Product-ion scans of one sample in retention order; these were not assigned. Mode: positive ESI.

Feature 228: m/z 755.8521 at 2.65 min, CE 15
MAJOR:
354.0636 453.7210 596.7899 614.9237 628.8704 655.7159 660.3622 663.8367 663.8524 664.3385 664.3508 673.0942 715.3214 737.6849

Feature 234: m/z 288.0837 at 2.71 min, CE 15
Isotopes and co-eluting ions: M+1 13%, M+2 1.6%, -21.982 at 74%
MAJOR:
117.0720 120.0843 123.0469 139.0498 152.0608 163.9909 170.0629 172.0782 177.0537 200.0444 206.9822 248.0820 272.1285 288.0871

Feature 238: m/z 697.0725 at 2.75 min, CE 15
MAJOR:
129.1009 155.0833 232.9852 313.1648 324.1909 388.7038 397.2057 497.8550 511.4500 605.8750 606.3789 652.0419 658.3751 697.0814

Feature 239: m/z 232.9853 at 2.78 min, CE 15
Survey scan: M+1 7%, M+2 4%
MAJOR:
103.0572 107.0494 115.0548 117.0708 119.0862 120.0432 121.0646 143.0838 153.0278 161.0423 163.0349 177.1313 178.0587 216.0650

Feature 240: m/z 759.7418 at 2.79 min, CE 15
MAJOR:
330.0995 332.0958 437.2272 492.0757 493.0761 494.0712 494.0851 495.0730 546.6360 644.6485 649.0566 697.4010 697.4139
MINOR:
129.1019

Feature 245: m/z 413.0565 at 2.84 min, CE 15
MAJOR:
209.0471 289.0549 290.0580 332.0974 333.1001
MINOR:
210.0509 246.0129 263.0394 287.0575 288.0615 315.0708 330.1002 331.1036 413.0571

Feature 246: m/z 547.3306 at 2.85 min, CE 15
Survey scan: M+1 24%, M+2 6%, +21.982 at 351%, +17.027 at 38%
MAJOR:
330.1039 505.2300 505.2427 506.2394 507.2505
MINOR:
177.0891 185.0379 294.1606 303.0505 379.1950 394.2977 403.0227 427.2261 530.3011

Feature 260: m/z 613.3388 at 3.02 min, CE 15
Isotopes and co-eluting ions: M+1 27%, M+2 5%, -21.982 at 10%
MAJOR:
613.3386

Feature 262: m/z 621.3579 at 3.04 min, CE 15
MAJOR:
129.1028 225.1727 621.3577
MINOR:
110.0707 231.1195 231.1270 253.1675 383.2751 384.2768 468.3661 605.8696 616.8539 617.1025 617.3524

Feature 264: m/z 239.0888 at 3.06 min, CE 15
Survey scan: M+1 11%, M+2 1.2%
MAJOR:
118.0488 120.0875 123.9943 124.0161 128.0669 140.0639 146.0955 152.0641 153.0565 156.0483 159.0802 179.0042 180.0872 212.0716

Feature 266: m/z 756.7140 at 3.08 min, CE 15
MAJOR:
185.0931 185.1641 554.7795 679.8601 680.3251 680.3643 686.3427 723.6887 745.0467 750.7040 751.0494 751.3721 751.4004 756.7095

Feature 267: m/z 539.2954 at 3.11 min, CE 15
MAJOR:
110.0713 235.1172 254.1746 328.1114 453.7527 466.7522 513.2779
MINOR:
216.0974 249.0964 328.7049 425.1424 467.2536 501.2751 515.2853

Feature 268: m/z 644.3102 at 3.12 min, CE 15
MAJOR:
136.0788 153.0244 157.9895 197.1315 341.2122 358.1797 480.2174 484.4883 493.1671 523.2886 526.2633 588.9039 608.6666 622.1065

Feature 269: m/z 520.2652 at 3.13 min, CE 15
MAJOR:
110.0701 120.0806 122.0235 136.0764 180.1028 197.1280 274.0432 301.2157 330.0812 346.1614 348.1852 407.2275 463.2439 464.2513

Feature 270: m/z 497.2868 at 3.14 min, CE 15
MAJOR:
107.0469 110.0718 120.0798 125.0856 128.1092 188.1128 211.0650 229.1559 239.1505 305.0475 355.2863 359.1398 399.7651 468.3676

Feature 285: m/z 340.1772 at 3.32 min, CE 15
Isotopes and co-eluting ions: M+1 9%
MAJOR:
105.0710 110.9796 133.0764 138.0228 142.1236 150.1051 165.0569 195.0331 203.1054 207.0690 221.0114 226.0280 265.0538 281.0686

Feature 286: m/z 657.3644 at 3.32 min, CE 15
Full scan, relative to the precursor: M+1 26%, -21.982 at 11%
MAJOR:
657.3639
MINOR:
207.0701 223.0400 275.1623 301.0831 346.0991 366.0658 414.1528 551.2492 577.2516 597.3082 604.2947 612.7435 651.8914

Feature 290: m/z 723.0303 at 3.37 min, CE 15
MAJOR:
155.0815 184.0754 185.0922 185.1645 205.0970 213.1589 499.7689 554.7757 629.8331 646.3184 646.6484 710.8618 717.3560 717.6902

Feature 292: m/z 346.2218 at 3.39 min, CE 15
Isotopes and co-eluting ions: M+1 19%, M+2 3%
MAJOR:
147.0098 163.0058 175.9947 188.0391 194.0608 209.0434 222.0592 244.0851 260.0334 262.0462 263.0720 273.0429 290.9738 346.2216

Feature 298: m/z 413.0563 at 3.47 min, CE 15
MAJOR:
209.0475 289.0552 290.0573 332.0969 333.1007
MINOR:
246.0137 263.0400 287.0564 287.0620 288.0594 315.0707 316.0718 330.1004 331.1023

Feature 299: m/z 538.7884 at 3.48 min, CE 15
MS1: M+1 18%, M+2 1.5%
MAJOR:
120.0804 325.1522 474.2592
MINOR:
133.0662 233.1703 244.0954 270.8116 274.1419 301.1572 338.2017 352.1845 403.2324 474.2701 517.6988

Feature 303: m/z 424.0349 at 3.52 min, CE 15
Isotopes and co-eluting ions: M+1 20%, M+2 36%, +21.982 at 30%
MAJOR:
209.0475 238.0730 244.0152 273.0425 275.0396 287.0580 301.0371 302.0396 303.0345 344.0790 346.0760
MINOR:
261.0421 274.0456 424.0347

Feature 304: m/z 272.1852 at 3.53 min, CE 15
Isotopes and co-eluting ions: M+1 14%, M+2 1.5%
MAJOR:
122.0607 126.0477 127.0420 129.0894 132.9047 139.9575 150.9136 153.0596 182.0580 209.0482 226.1842 244.0166
MINOR:
174.0285 184.0110

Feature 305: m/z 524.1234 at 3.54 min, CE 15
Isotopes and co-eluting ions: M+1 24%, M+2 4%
MAJOR:
110.0731 174.0123 239.0785 263.0373 263.0445 266.0580 275.0388 276.0429 285.1246 316.9763 348.0878 485.1353 511.2846 524.1232

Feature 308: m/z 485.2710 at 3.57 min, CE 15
MAJOR:
119.0498 120.0799 129.1031 136.0758 166.0863 170.0609
MINOR:
137.0793 152.0833 167.0804 169.1080 195.0775 241.1288 249.1628 265.1153

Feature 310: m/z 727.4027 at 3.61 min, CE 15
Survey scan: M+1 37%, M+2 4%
MAJOR:
129.1045 170.0596 727.4061
MINOR:
110.0716 137.0815 256.0316 376.1692 483.1515 630.8610 636.3638 644.8620 645.3612 645.3759 724.6342

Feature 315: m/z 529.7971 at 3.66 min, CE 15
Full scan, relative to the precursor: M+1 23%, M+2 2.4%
MAJOR:
101.0717 129.1019 187.1438 226.1535 341.1798
MINOR:
104.0525 142.1251 143.1185 188.1458 201.1230 242.1483 426.2713 454.2658 472.2216

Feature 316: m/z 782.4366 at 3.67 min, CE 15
MAJOR:
782.4363
MINOR:
129.1017 258.1425 460.7435 633.3507 653.8688 700.3503 731.9214 742.9573 746.1236 756.8174 765.9714 766.8821 773.9382

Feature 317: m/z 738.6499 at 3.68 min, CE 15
MAJOR:
129.1029 170.0621 187.1067 603.7705 607.3318 635.3540 635.5704 656.8558 657.6130 664.3526 680.0275 692.1241 734.6401 738.6431

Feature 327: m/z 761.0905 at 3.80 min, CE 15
MAJOR:
120.0787 129.1029 209.0943 226.1218 263.2021 341.1438 625.2730 657.5789 676.3470 716.8270 746.8763 749.5663 752.3212 756.8377

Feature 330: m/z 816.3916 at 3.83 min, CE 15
MAJOR:
132.0807 187.0843 187.1077 202.0804 246.1248 334.1740 401.8173 628.5024 663.6309 677.8547 680.3315 704.5179 807.8842 816.3915

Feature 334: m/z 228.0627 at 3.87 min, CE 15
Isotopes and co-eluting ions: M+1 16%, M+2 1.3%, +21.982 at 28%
MAJOR:
107.0481 107.0590 129.0689 131.9467 157.9817 158.0952 159.0548 163.0794 163.1121 171.0544 175.1219 190.9384 197.0760 215.0645

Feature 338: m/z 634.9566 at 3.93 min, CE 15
MAJOR:
120.0823 129.1026 467.2226 531.2402 571.2674 584.1996 611.6093 629.2893 629.9500 634.9570
MINOR:
200.1370 415.7015 503.5785 542.9041

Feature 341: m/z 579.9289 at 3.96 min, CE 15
MAJOR:
120.0807 124.0753 142.1085 152.1093 254.1024 381.0695 387.2280 431.1767 432.1282 439.2079 482.7528 509.3493 526.6118 534.1291

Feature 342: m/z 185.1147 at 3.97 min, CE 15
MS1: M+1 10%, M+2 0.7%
MAJOR:
102.9575 103.0574 116.0219 123.0790 128.0620 131.0440 146.9007 153.0677 156.0036 156.0946 170.0659

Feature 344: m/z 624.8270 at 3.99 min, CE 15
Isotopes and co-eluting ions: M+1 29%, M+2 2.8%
MAJOR:
104.0533 124.1141 129.1031 140.0715 168.0651 172.1155 203.1028 215.1400 217.1366 218.1413 231.0977 240.1349 344.1796 572.3058

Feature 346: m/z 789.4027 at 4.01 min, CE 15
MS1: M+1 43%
MAJOR:
173.1293 185.0902 380.1554 398.1713 469.2436 497.2315 533.3354 628.3333 650.6707 714.8526 723.8448 724.3522 741.4114 789.4128

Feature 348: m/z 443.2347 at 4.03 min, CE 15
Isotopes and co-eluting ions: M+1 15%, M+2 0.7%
MAJOR:
113.9394 120.0816 135.0472 139.0486 166.9453 206.0299 265.0093 267.1596 312.7224 327.0480 329.0784 379.2424 404.1053 443.2386

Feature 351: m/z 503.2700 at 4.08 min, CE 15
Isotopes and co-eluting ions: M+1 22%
MAJOR:
103.0565 120.0822 169.0977 175.1177 197.0775 197.0821 202.0827 214.1198 287.0560 329.1457 379.1920 397.2100 416.1861 451.2277

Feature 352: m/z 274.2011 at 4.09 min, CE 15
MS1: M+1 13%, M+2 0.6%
MAJOR:
209.0475 244.0155
MINOR:
126.0472 152.0497 153.0579 170.0612 180.0444 181.0518 198.0557 204.0211 205.0276 210.0499 216.0216 226.0489

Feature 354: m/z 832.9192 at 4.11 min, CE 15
MAJOR:
120.0821 332.0952 339.2044 384.9976 385.2614 507.2962 581.3217 589.3254 589.8295 592.2512 665.0073 677.3641 796.6556 816.7896

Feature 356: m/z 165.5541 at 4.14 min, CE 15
MAJOR:
126.0472 127.0427 152.0502 153.0577
MINOR:
102.0467 110.9981 115.0554 125.0393 127.0517 128.0463 139.0551 153.0175 154.0626 162.1191

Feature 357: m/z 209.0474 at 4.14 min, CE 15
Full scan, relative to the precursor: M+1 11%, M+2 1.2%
MAJOR:
126.0471 127.0426 152.0498 153.0575 180.0444 181.0513 209.0470
MINOR:
100.0307 102.0465 125.0393 128.0445 154.0601 170.0589 182.0384

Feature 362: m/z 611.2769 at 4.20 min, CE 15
MAJOR:
120.0815 129.1030 136.0750 518.5566 541.9139 550.5682 590.6022 596.2784 605.9348 611.2764
MINOR:
512.8818 520.8565 546.9164 606.2604

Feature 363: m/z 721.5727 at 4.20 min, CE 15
MAJOR:
120.0820 129.1033 155.0843 226.1181 341.1499 598.6499 609.9200 621.7930 625.7518 654.0339 694.5266 717.0629 721.5696 721.5806

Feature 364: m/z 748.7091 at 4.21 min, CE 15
MAJOR:
159.0916 173.1286 201.1216 242.0780 644.3213 644.6374 651.3523 653.3002 682.6766 687.4355 703.3194 719.6495 748.7012 748.7100

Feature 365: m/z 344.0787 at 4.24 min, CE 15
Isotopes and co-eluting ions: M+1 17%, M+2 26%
MAJOR:
123.9798 128.0509 131.0861 136.9336 155.0879 157.9391 160.1123 209.0500 241.8124 244.0203 246.0117 247.0904 261.0429 315.0586

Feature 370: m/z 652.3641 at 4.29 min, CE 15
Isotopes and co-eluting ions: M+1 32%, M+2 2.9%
MAJOR:
206.0855 265.1223 520.3097
MINOR:
124.0075 136.0762 237.1255 248.0923 263.1040 293.1467 309.1160 479.2372 520.8118 637.2672 652.3616

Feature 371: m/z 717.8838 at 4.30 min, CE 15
MAJOR:
129.1011 173.1293 193.1210 194.1227 369.1495 369.1586 370.1495 370.1570 371.1572 372.1592 546.2929 547.2934 590.2845 636.2676

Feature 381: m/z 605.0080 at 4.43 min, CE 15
MAJOR:
129.1023 180.1141 221.0783 226.1165 273.9925 282.1172 369.1496 426.2346 475.2135 515.2211 520.8066 556.7910 569.3321 605.0078

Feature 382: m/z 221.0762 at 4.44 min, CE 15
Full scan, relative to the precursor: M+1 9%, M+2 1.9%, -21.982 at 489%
MAJOR:
122.9475 123.0821 126.0468 127.9933 145.0685 153.1027 181.0915 221.0755
MINOR:
106.0614 114.9821 117.0470 135.0923 164.0133 164.0492

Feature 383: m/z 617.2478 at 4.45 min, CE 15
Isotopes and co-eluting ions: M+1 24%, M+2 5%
MAJOR:
221.0757 617.2498
MINOR:
102.0560 112.1254 202.0853 222.0811 223.0789 230.0766 317.0790 419.1650 510.3713 519.7880 523.0381 526.2923

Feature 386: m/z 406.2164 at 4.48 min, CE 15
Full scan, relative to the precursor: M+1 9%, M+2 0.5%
MAJOR:
406.2179
MINOR:
115.9967 158.0962 159.9965 209.0471 209.1384 229.9579 233.1519 256.0002 287.0614 299.7922 309.3107 330.0981 397.1470

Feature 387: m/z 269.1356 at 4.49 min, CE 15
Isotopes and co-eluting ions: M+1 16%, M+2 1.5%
MAJOR:
127.0564 128.0615 132.0899 133.9828 142.0715 149.1367 167.0726 197.0766 205.0498 217.0160 224.0693 228.1474 241.0646 269.1381

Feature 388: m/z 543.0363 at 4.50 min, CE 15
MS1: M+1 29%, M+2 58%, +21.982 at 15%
MAJOR:
246.9922 248.0001 248.9914 249.9979 293.9878 294.9915 295.9864 355.9701 356.9750 357.9676
MINOR:
296.9902 310.9881 327.9749 358.9746

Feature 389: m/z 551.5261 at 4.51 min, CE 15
MAJOR:
124.0853 129.1025 130.0665 159.0918 182.0590 195.0746 202.0347 223.0979 235.1238 265.0486 268.0970 302.2102 303.0533 420.2257

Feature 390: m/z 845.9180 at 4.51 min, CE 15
MAJOR:
120.0826 129.1010 186.1274 244.1304 315.1670 331.1588 619.6951 648.3734 649.3762 681.8840 712.8627 821.8880 844.3749 845.9214

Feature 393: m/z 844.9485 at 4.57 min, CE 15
MAJOR:
129.1017 844.9423 844.9565
MINOR:
283.1766 325.1122 500.5514 648.3621 648.3759 673.3105 682.3461 699.6498 703.8701 792.8614 795.9252

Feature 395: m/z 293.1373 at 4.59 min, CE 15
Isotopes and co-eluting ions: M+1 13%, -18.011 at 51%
MAJOR:
123.0767 131.0865 141.0209 143.0847 145.0632 153.0678 181.0717 192.9251 196.0711 229.1012 232.0964 234.1086 266.0828 276.1215

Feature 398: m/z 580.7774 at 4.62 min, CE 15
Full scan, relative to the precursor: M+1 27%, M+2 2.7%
MAJOR:
130.0653 159.0930 195.0766 199.1099 247.1088 247.1193 250.1185 255.1103 379.1829 416.2259 493.6880 501.2399 570.1053
MINOR:
249.0992

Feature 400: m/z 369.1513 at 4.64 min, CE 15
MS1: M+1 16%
MAJOR:
107.0865 157.0768 177.0797 193.1182 193.1228 225.9149 229.1208 250.8200 264.9214 281.1291 323.1418 331.1018 359.1236 369.1487

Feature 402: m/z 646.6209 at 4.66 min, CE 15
MAJOR:
136.0736 141.1029 267.0856 309.1840 311.1355 334.0664 354.9733 355.2806 371.6896 612.8625 617.0996 637.8525 646.6265
MINOR:
635.3839

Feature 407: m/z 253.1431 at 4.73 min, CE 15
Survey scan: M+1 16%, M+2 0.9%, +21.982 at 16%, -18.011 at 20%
MAJOR:
120.0788 128.8736 129.0681 131.0847 137.9749 141.0717 142.0084 144.9266 150.9149 154.0664 166.0231 170.9107 174.0023 217.1205

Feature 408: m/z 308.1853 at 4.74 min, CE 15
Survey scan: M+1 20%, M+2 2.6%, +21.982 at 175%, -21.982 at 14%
MAJOR:
209.8743 210.8754 227.8855 250.8990
MINOR:
129.0689 157.0681 181.0394 191.8621 207.8786 210.8832 211.8690 224.0874 245.8914 261.0499

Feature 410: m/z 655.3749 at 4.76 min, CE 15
MAJOR:
129.1009 215.1395 216.1439 289.2859 346.1716 416.2085 459.9117 537.9617 541.3548 584.0098 589.2566 590.4454 630.2364 655.3755

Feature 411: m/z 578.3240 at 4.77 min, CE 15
MAJOR:
103.0544 120.0812 149.0995 217.1111 231.9622 240.1365 272.1328 300.7051 315.0562 316.9392 337.3697 374.2220 426.7387 431.8737

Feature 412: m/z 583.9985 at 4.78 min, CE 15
MAJOR:
129.0995 165.1053 187.0800 211.1511 223.0612 229.9970 239.0595 275.1352 360.8315 390.6927 406.6861 407.0990 519.2772 560.8259

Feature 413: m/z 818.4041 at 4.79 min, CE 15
MAJOR:
120.0819 210.0858 328.2179 344.0779 490.4945 499.2715 567.5285 582.4252 649.6679 738.9417 767.4162 774.6148 804.5748 816.0750

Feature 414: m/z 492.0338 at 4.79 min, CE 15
MAJOR:
112.0860 141.0840 189.0853 208.1445 215.1361 225.1710 226.1740 253.0402 253.1667 287.2191 383.2697 463.3105 468.3670 469.3667

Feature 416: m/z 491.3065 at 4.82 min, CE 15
MAJOR:
112.0878 155.0819 183.1516 225.1719 242.1967 253.1651 355.2809 366.2491 468.3642
MINOR:
138.1272 140.0848 157.1100 270.1894 366.2685

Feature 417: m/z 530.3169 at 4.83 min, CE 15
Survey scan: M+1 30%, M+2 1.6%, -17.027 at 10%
MAJOR:
201.1236 229.1176
MINOR:
141.1021 143.1176 156.1027 159.8486 183.1147 202.1269 226.1213 230.1204 286.1408 287.1401 371.2238 399.2228

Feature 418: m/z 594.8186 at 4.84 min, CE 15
MAJOR:
120.0428 120.0833 166.0504 169.0624 212.1016 279.1393 407.1227 407.2061 511.2452 515.2541 518.2662 559.8109 564.2729 586.3044

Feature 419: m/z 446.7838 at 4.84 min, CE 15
MAJOR:
112.0868 114.9851 162.0905 212.0246 230.2259 248.9986 270.1858 271.1179 272.1014 276.1581 336.2045 347.2533 380.0663 409.9498

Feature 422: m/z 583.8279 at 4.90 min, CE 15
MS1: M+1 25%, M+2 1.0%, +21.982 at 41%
MAJOR:
155.0806 166.0500 167.0813 200.1028 212.1039 213.1066 214.1183 280.1701 297.1567 325.1528 325.1883 438.2360 509.2739 526.2979

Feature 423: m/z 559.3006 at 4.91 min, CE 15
MAJOR:
140.0825 168.0789 169.0584 223.1086 319.1738 339.1617 400.7178 456.2345 456.7372 475.2336 550.2905 550.3001 550.7916 551.2965

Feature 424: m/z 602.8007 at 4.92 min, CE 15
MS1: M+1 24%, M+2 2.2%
MAJOR:
166.0508 208.0713 293.0613 322.6514 494.7508 524.9547 530.2634 530.7758 545.2546 553.2659 553.7589 585.7828 595.3066 602.8016

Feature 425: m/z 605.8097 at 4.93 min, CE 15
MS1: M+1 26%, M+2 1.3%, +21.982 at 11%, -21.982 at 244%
MAJOR:
453.8055 520.7668 556.2806 588.2959 605.8066
MINOR:
144.0685 274.0486 276.1383 498.7504 520.7437 533.7784 556.7900 588.7927 589.2161

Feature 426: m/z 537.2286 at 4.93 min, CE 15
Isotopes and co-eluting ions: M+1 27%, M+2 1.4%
MAJOR:
143.0672 169.0641 288.1284 291.1046 325.0211 361.1932 361.2042 377.1030 386.0902 410.9857 477.1362 500.1015 500.1380 529.6469

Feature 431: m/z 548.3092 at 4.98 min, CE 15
MAJOR:
129.1015 159.1162 167.0824 223.1456 243.1104 249.1136 287.0565 305.0660 324.1697 420.2620 438.2351 483.1594 509.8255 540.6547

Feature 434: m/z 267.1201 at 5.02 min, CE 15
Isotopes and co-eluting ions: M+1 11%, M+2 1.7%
MAJOR:
267.1218
MINOR:
105.1433 126.9514 130.9149 132.9049 152.0588 156.8933 165.0602 171.1109 197.2443 199.9587 202.0782 208.1378 227.9452

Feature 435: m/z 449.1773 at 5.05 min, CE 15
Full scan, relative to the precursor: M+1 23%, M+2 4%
MAJOR:
449.1774
MINOR:
159.1210 178.0465 209.1670 275.1591 287.0580 287.1269 287.9276 291.1376 314.0957 317.0675 323.7431 372.7647 406.0327

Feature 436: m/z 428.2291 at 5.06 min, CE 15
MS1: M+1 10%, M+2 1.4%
MAJOR:
255.1578 428.2269
MINOR:
133.9806 189.1300 189.1622 191.1030 255.1053 255.1521 270.9227 292.9962 322.9253 325.6587 327.0239 421.7595

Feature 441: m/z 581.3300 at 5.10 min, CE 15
MAJOR:
129.1024 226.1185 233.1486 314.1893 314.1991 339.2039 369.1506 386.1780 547.7821 548.2700 548.7826 575.9921 576.0027 581.3330

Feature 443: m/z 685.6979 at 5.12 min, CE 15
MAJOR:
154.0729 284.1376 307.0355 374.9432 375.1358 420.2038 484.2544 507.7019 603.3191 610.5742 621.6831 633.3784 640.6505 653.3450

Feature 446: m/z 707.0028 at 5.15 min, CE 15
MAJOR:
105.9931 112.0775 120.0818 178.1340 226.9509 494.9864 557.2968 568.3714 581.3283 585.5430 588.5910 599.2708 608.9973 686.7250

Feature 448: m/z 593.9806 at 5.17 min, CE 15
MAJOR:
121.0861 177.1005 371.0158 407.7090 438.1893 459.1664 526.7895 526.9044 556.6096 562.4963 578.2987 583.9037 588.6362 593.9774

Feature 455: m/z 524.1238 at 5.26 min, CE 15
MAJOR:
263.0396 289.0545 347.0984 348.0916 349.0956
MINOR:
136.0757 209.0477 261.0401 262.0311 262.0443 264.0421 288.0627 315.0718 346.0963

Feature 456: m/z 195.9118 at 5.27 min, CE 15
MAJOR:
113.9621 116.9757 117.0376 121.0640 121.1277 139.0697 140.9173 145.0353 149.0593 153.0679 155.0860 165.0571

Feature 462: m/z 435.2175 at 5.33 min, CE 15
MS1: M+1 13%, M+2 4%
MAJOR:
149.0465 259.1427 322.1759 435.2183
MINOR:
110.0611 151.0736 260.1163 271.7795 276.0992 290.0512 324.1867 329.1367 331.0371 410.4542

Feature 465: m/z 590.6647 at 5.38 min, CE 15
MAJOR:
120.0821 136.0750 140.8857 165.0555 180.1022 292.1138 386.1737 431.7371 487.2238 547.7839 548.2767 548.7740 553.3091 590.6610

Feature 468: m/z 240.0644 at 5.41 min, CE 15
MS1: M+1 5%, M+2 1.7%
MAJOR:
115.0563 119.0460 126.0447 128.0584 133.0760 133.9147 138.0156 148.1223 150.9149 156.0898 157.8923 168.0867 183.9981 226.1492

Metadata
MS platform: Waters SYNAPT G2-S
